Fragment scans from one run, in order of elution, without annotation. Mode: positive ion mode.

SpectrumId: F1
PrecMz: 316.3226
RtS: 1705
mz: [57.072, 57.079, 74.063, 84.962, 89.072, 97.062, 105.067, 106.087, 140.914, 170.934, 185.054, 194.893, 202.857, 206.827, 250.990, 283.044]
I: [7, 27, 8, 16, 8, 17, 9, 37, 100, 12, 36, 50, 25, 13, 70, 45]

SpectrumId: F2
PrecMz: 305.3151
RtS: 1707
mz: [55.940, 56.972, 84.959, 127.864, 143.856, 143.864, 156.877, 287.241, 305.312]
I: [14, 5, 28, 7, 36, 7, 23, 10, 100]

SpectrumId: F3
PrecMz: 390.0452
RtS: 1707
mz: [73.048, 74.049, 101.063, 133.016, 149.042, 250.968, 252.962, 266.024, 266.989, 266.998, 267.015, 267.997, 268.995, 280.910, 282.052, 283.033, 283.055, 286.998, 304.795, 357.073, 372.106, 373.100]
I: [25, 6, 3, 4, 4, 11, 35, 7, 3, 22, 4, 29, 100, 7, 5, 11, 4, 7, 7, 83, 6, 20]

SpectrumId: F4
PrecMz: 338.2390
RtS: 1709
mz: [84.044, 84.962, 101.057, 127.889, 167.004, 171.132, 174.879, 183.035, 201.050, 248.983, 255.831, 260.888, 278.912, 279.094, 281.043, 283.024, 293.101, 293.119, 296.163, 297.136, 303.302, 338.241]
I: [9, 35, 12, 8, 13, 26, 10, 27, 49, 16, 12, 12, 12, 21, 8, 17, 72, 11, 17, 17, 30, 100]

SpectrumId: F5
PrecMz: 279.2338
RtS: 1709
mz: [57.075, 65.040, 77.043, 93.036, 121.029, 133.021, 149.023, 170.030, 173.054, 201.044]
I: [2, 5, 1, 5, 13, 2, 100, 1, 3, 14]

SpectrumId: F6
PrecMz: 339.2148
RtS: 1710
mz: [224.964, 339.220]
I: [3, 100]

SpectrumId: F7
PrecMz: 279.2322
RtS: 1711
mz: [57.072, 65.040, 77.040, 93.033, 95.003, 121.029, 128.061, 149.023, 173.051, 201.046]
I: [2, 7, 2, 4, 1, 12, 1, 100, 2, 13]

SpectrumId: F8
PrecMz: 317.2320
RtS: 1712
mz: [95.089, 109.103, 156.889, 174.853, 199.123, 199.136, 230.888]
I: [5, 27, 43, 20, 26, 100, 16]

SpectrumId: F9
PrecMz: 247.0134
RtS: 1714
mz: [56.967, 84.959, 113.024, 124.092, 131.951, 140.984, 157.050]
I: [14, 13, 10, 100, 5, 6, 35]

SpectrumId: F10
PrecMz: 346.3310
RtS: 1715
mz: [57.076, 72.938, 84.959, 88.080, 98.986, 102.085, 156.893, 160.992, 174.992, 176.993, 284.290, 284.306, 310.289, 328.306, 346.326]
I: [1, 3, 2, 2, 15, 3, 1, 1, 2, 2, 42, 18, 11, 8, 100]

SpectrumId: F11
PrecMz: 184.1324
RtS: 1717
mz: [55.963, 56.949, 68.052, 70.070, 70.955, 71.956, 72.938, 77.038, 78.043, 84.960, 94.064, 97.941, 97.968, 101.951, 105.037, 113.934, 115.053, 116.060, 123.065, 125.892, 156.078, 182.099]
I: [16, 25, 13, 18, 9, 32, 23, 21, 10, 100, 21, 24, 16, 93, 44, 12, 17, 50, 24, 18, 27, 15]

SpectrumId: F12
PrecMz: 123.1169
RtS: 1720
mz: [50.016, 55.936, 56.943, 72.936, 77.039, 80.050, 81.937, 107.070]
I: [7, 100, 10, 8, 26, 3, 60, 3]

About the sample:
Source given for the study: vinegar
MS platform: Agilent 5977B,  TripleTOF5600
Sample: material: commercial vinegar
Title: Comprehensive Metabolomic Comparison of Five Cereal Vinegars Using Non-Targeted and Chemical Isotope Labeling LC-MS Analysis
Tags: GC-MS, LC-MS
MassIVE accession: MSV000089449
